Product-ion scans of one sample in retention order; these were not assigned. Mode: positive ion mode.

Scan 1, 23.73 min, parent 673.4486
m/z (Th)	rel. int. [%]
673.448	100
671.539	1
603.407	2
602.909	4
601.874	2
601.368	2
593.876	1
593.377	2
309.278	1
265.962	4
227.200	2
226.952	2
129.987	2
90.976	1

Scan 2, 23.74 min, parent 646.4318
m/z (Th)	rel. int. [%]
646.434	100
613.425	1
612.923	2
612.419	2
580.898	1
580.396	2
307.262	1

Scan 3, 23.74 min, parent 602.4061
m/z (Th)	rel. int. [%]
602.407	100
265.964	1
226.951	2
90.977	1

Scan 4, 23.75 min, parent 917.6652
m/z (Th)	rel. int. [%]
917.667	100
716.482	1
362.926	1
226.951	2
90.976	1

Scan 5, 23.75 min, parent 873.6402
m/z (Th)	rel. int. [%]
873.640	100
430.912	1
362.926	1
226.951	5
158.964	1
90.976	3

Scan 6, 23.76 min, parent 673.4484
m/z (Th)	rel. int. [%]
673.449	100
603.413	2
602.908	4
309.278	1
265.962	3
227.199	1
226.951	3
90.977	2

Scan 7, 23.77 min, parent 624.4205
m/z (Th)	rel. int. [%]
624.420	100
622.429	1
621.928	1
226.951	1

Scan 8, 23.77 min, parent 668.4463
m/z (Th)	rel. int. [%]
668.446	100
635.435	1
634.935	2
634.431	4
603.411	1
602.909	3
602.406	4
601.482	1
309.278	1
307.263	2
227.200	2
226.952	1

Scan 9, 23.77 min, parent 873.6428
m/z (Th)	rel. int. [%]
873.640	100
362.927	1
226.951	5
158.964	1
90.977	2

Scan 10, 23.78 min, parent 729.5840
m/z (Th)	rel. int. [%]
729.584	100
695.965	2
695.460	3
687.441	2
686.438	6
625.422	2
624.922	3
256.962	1

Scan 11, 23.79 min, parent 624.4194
m/z (Th)	rel. int. [%]
624.419	100
622.429	1
621.925	1

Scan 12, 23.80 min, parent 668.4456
m/z (Th)	rel. int. [%]
668.446	100
635.436	1
634.933	4
634.432	4
633.422	1
603.412	1
602.906	1
602.406	3
307.262	1
226.952	1
90.977	1

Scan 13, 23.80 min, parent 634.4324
m/z (Th)	rel. int. [%]
634.433	100
632.446	6
603.410	1
602.909	4
602.406	7
569.451	2
558.354	1
430.915	2
362.927	5
294.939	2
226.951	21
158.964	2
90.977	11

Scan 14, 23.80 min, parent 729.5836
m/z (Th)	rel. int. [%]
729.584	100
696.467	2
695.967	3
695.463	3
687.440	5
686.437	12
685.436	2
624.919	2
226.952	1

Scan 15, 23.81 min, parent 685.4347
m/z (Th)	rel. int. [%]
685.435	100
683.461	1
682.955	1

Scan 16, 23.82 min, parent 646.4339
m/z (Th)	rel. int. [%]
646.433	100
644.446	1
643.940	1
309.279	1

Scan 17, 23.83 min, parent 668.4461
m/z (Th)	rel. int. [%]
668.445	100
635.434	1
634.933	3
634.433	4
633.923	2
633.426	1
602.908	2
602.408	3
307.263	2

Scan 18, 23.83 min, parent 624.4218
m/z (Th)	rel. int. [%]
624.420	100
621.926	1

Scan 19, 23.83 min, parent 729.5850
m/z (Th)	rel. int. [%]
729.584	100
696.969	1
696.463	2
695.965	6
695.462	6
688.445	2
687.442	10
686.438	29
685.433	2
624.922	2

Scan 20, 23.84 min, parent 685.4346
m/z (Th)	rel. int. [%]
685.435	100
683.460	1
682.956	1
307.265	1

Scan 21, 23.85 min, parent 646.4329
m/z (Th)	rel. int. [%]
646.433	100
644.442	1
643.940	1
309.278	1

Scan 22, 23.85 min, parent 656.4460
m/z (Th)	rel. int. [%]
656.446	100
654.926	2
654.460	3
654.424	1
625.423	1
624.922	6
624.420	8
588.364	1
580.370	1

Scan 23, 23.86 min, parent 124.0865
m/z (Th)	rel. int. [%]
124.087	100
122.096	46
121.966	2
121.087	2
120.080	1
107.072	2
106.065	3
105.954	1
103.956	1
83.060	5
79.054	3
77.039	2
64.927	7
62.929	7

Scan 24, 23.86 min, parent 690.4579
m/z (Th)	rel. int. [%]
690.459	100
688.447	1
657.948	1
657.449	2
656.948	5
656.447	6
655.442	1
625.423	1
624.922	2
624.419	4
309.278	1
307.263	2
227.199	1

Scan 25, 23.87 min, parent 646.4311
m/z (Th)	rel. int. [%]
646.433	100
644.442	1
643.939	1
309.280	1

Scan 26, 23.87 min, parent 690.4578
m/z (Th)	rel. int. [%]
690.459	100
688.444	1
657.950	1
657.447	2
656.949	3
656.445	5
655.944	1
655.437	1
625.423	1
624.922	2
624.419	3
309.278	1
308.266	1
307.263	2
227.200	1

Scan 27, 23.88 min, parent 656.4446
m/z (Th)	rel. int. [%]
656.446	100
654.929	2
654.458	3
654.430	2
625.423	2
624.922	6
624.420	8
588.363	1
309.279	1

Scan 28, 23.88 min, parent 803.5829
m/z (Th)	rel. int. [%]
803.583	100
668.948	3
668.444	4
226.951	3
90.977	2

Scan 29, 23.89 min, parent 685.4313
m/z (Th)	rel. int. [%]
685.433	100
683.477	4
308.266	2
307.263	6

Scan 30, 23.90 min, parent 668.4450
m/z (Th)	rel. int. [%]
668.446	100
666.457	1
665.951	1
309.279	1
305.248	1

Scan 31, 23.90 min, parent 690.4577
m/z (Th)	rel. int. [%]
690.459	100
657.951	1
657.449	1
656.948	4
656.446	4
655.940	1
655.435	2
625.421	1
624.924	2
624.420	2
307.263	1
227.199	1
226.952	1

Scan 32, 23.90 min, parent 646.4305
m/z (Th)	rel. int. [%]
646.433	100
643.941	1
309.278	1

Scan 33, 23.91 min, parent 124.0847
m/z (Th)	rel. int. [%]
124.087	100
122.096	47
121.966	2
121.088	1
107.072	2
106.065	3
103.955	1
83.060	6
82.065	1
79.054	3
77.038	2
64.927	6
62.929	6

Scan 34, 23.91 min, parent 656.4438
m/z (Th)	rel. int. [%]
656.445	100
654.930	4
654.459	4
654.429	5
625.423	1
624.922	5
624.419	7

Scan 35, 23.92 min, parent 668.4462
m/z (Th)	rel. int. [%]
668.445	100
666.455	1
665.951	1
309.279	2
305.247	1
226.951	1

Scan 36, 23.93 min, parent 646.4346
m/z (Th)	rel. int. [%]
646.432	100
309.279	1

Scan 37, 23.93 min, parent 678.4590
m/z (Th)	rel. int. [%]
678.459	100
676.938	4
676.469	2
676.437	4
647.940	1
647.435	4
646.935	11
646.432	15
610.378	1
602.378	1
309.278	1

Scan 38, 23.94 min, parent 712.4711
m/z (Th)	rel. int. [%]
712.472	100
710.479	1
679.963	2
679.463	4
678.960	11
678.458	13
677.454	1
647.436	2
646.935	6
646.434	7
309.277	1
307.263	3
227.200	2
226.951	1

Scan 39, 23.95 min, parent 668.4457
m/z (Th)	rel. int. [%]
668.446	100
666.457	1
665.954	1
309.280	2
305.247	1
226.951	1

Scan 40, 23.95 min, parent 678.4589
m/z (Th)	rel. int. [%]
678.459	100
676.942	3
676.470	2
676.439	4
647.435	3
646.934	6
646.433	10
610.383	1
602.382	1
309.280	1

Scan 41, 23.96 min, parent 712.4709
m/z (Th)	rel. int. [%]
712.473	100
710.482	1
679.967	1
679.462	3
678.960	6
678.460	10
677.454	1
647.435	1
646.933	2
646.431	3
309.279	1
308.266	1
307.263	2
227.201	1
226.952	1

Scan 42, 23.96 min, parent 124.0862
m/z (Th)	rel. int. [%]
124.087	100
122.096	48
121.966	2
121.088	2
120.081	1
107.072	2
106.065	3
103.956	1
83.060	6
79.054	3
77.038	3
64.927	8
62.929	7

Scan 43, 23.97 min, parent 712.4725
m/z (Th)	rel. int. [%]
712.472	100
679.966	1
679.464	2
678.960	5
678.458	6
677.955	1
677.451	1
646.934	1
646.432	2
309.278	1
308.266	1
307.263	3
227.201	1
226.952	1
90.976	1

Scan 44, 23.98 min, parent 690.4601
m/z (Th)	rel. int. [%]
690.459	100
687.965	1
655.940	1
655.437	1
309.279	2
305.248	1
226.952	1

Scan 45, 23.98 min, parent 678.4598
m/z (Th)	rel. int. [%]
678.459	100
676.941	5
676.474	2
676.440	6
647.435	2
646.935	5
646.433	8
309.281	1
270.978	1

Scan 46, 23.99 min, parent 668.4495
m/z (Th)	rel. int. [%]
668.445	100
666.452	1
665.951	1
309.279	1
305.247	1
226.952	1

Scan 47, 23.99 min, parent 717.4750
m/z (Th)	rel. int. [%]
717.475	100
715.547	2
715.486	2
714.986	2
646.937	2
645.901	2
645.397	4
637.903	2
637.403	3
309.276	2
227.200	3
226.952	2

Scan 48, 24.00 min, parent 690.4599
m/z (Th)	rel. int. [%]
690.459	100
688.470	1
655.436	1
309.279	2
306.250	1
305.247	1

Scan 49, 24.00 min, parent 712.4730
m/z (Th)	rel. int. [%]
712.472	100
679.464	1
678.960	3
678.457	4
677.954	2
677.452	3
646.938	1
646.431	2
637.399	1
309.280	1
307.264	2
265.962	1
227.202	1

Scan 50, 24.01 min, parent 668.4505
m/z (Th)	rel. int. [%]
668.445	100
309.279	1
305.247	1
226.951	1

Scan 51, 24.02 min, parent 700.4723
m/z (Th)	rel. int. [%]
700.473	100
698.950	11
698.451	11
669.953	2
669.450	8
668.949	16
668.447	26
632.392	2
624.896	1
624.393	2
430.914	4
362.927	7
309.279	2
294.939	3
226.951	12
158.964	2
90.976	8

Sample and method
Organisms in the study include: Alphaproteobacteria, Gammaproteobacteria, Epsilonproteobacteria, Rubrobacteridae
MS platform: maXis
Study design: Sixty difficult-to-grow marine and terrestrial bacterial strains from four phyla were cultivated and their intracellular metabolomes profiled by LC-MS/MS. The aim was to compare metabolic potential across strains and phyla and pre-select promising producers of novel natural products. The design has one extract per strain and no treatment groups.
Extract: acetone extract of biomass
Method: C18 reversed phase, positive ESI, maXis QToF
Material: bacterial cells
Study: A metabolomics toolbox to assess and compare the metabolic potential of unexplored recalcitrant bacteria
